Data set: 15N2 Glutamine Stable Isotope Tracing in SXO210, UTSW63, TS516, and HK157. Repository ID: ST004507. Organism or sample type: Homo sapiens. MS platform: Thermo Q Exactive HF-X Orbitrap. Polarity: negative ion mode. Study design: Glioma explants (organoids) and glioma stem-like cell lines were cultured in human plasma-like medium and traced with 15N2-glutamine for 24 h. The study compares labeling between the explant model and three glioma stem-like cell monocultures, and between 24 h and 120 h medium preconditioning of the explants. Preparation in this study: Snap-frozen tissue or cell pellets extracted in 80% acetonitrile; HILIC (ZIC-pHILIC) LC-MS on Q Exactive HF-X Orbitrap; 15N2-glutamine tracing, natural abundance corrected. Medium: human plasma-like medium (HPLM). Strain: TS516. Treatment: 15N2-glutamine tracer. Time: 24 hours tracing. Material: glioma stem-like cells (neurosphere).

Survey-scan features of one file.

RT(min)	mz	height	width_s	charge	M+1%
9.04	385.957	1.4e5	13	-	-
9.04	116.928	1.3e5	10	-	-
9.04	286.912	1.0e5	30	-	-
9.04	351.997	5.6e4	9	-	-
9.04	319.114	4.1e4	11	-	-
9.04	339.200	4.0e4	23	-	-
9.04	451.986	4.0e4	12	-	-
9.06	369.982	2.9e5	11	1	14
9.06	170.997	5.6e4	29	-	-
9.06	384.828	5.1e4	12	-	-
9.06	246.073	5.0e4	12	-	-
9.06	188.056	4.7e4	21	-	-
9.06	182.020	4.4e4	8	-	-
9.06	217.046	4.3e4	7	-	-
9.06	467.960	4.0e4	11	-	-
9.08	258.921	2.6e5	95	-	-
9.08	347.039	2.4e5	9	-	-
9.08	347.003	1.5e5	11	-	-
9.08	219.062	1.1e5	9	-	-
9.08	209.934	9.1e4	33	-	-
9.08	348.998	7.0e4	9	-	-
9.08	285.989	4.4e4	70	-	-
9.08	409.975	4.2e4	9	-	-
9.08	288.909	4.1e4	33	-	-
9.08	176.983	3.7e4	33	-	-
9.08	368.985	3.5e4	7	-	-
9.10	145.062	8.8e4	13	-	-
9.10	467.188	6.1e4	13	-	-
9.10	168.993	5.8e4	18	-	-
9.10	313.931	4.5e4	7	-	-
9.10	148.015	4.4e4	52	-	-
9.10	92.928	3.7e4	9	-	-
9.12	189.051	6.7e5	9	1	7
9.12	129.019	3.9e5	8	-	-
9.12	85.029	8.4e4	12	-	-
9.12	103.040	5.6e4	13	-	-
9.12	229.012	5.5e4	13	-	-
9.12	73.041	3.6e4	15	-	-
9.12	236.105	3.5e4	36	-	-
9.14	185.010	7.0e5	9	-	-
9.14	78.959	3.6e5	6	-	-
9.14	251.003	1.7e5	9	-	-
9.14	328.980	1.5e5	8	-	-
9.14	344.026	6.2e4	7	-	-
9.14	327.984	3.7e4	9	-	-
9.14	360.000	3.6e4	6	-	-
9.16	121.029	5.2e5	11	-	-
9.16	250.007	4.5e4	8	-	-
9.16	289.115	4.2e4	8	-	-
9.16	332.975	4.1e4	16	-	-
9.18	341.025	2.6e5	9	-	-
9.18	448.004	1.8e5	14	-	-
9.18	139.007	6.9e4	32	-	-
9.20	337.000	1.7e5	8	-	-
9.20	333.971	1.4e5	25	-	-
9.20	208.065	1.0e5	33	-	-
9.20	463.978	9.8e4	14	-	-
9.20	378.981	8.7e4	7	-	-
9.20	460.984	6.8e4	8	-	-
9.20	316.981	5.3e4	9	-	-
9.20	414.977	4.4e4	5	-	-
9.20	209.012	3.5e4	7	-	-
9.20	173.009	3.4e4	6	-	-
9.20	113.061	3.4e4	30	-	-
9.22	291.083	2.7e5	8	-	-
9.22	116.035	1.8e5	13	-	-
9.22	356.999	1.1e5	8	-	-
9.22	155.009	8.6e4	18	-	-
9.22	362.996	7.1e4	8	-	-
9.22	327.181	5.3e4	47	-	-
9.22	200.954	5.2e4	21	-	-
9.22	297.153	4.3e4	18	-	-
9.24	174.947	2.0e5	25	-	-
9.24	135.031	5.6e4	12	-	-
9.24	252.924	4.8e4	9	-	-
9.24	132.982	3.6e4	15	-	-
9.26	261.073	6.9e5	21	1	9
9.26	216.928	7.6e4	16	-	-
9.26	234.913	4.7e4	13	-	-
9.26	289.964	3.6e4	20	-	-
9.26	396.908	3.4e4	9	-	-
9.28	346.993	6.1e5	12	-	-
9.28	168.991	1.7e5	6	-	-
9.28	350.102	5.5e4	9	-	-
9.28	154.928	4.0e4	25	-	-
9.28	411.948	3.6e4	9	-	-
9.30	178.972	2.3e5	40	-	-
9.30	298.931	9.8e4	23	-	-
9.30	303.003	8.6e4	13	-	-
9.30	314.905	5.2e4	16	-	-
9.32	435.119	7.9e4	12	-	-
9.32	282.957	7.6e4	47	-	-
9.32	260.975	6.7e4	22	-	-
9.32	140.917	5.2e4	13	-	-
9.34	194.946	6.7e4	25	-	-
9.34	101.042	3.6e4	18	-	-
9.34	187.097	3.6e4	80	-	-
9.36	380.934	4.4e4	35	-	-
9.36	360.869	3.5e4	18	-	-
9.38	154.026	6.0e5	14	1	6
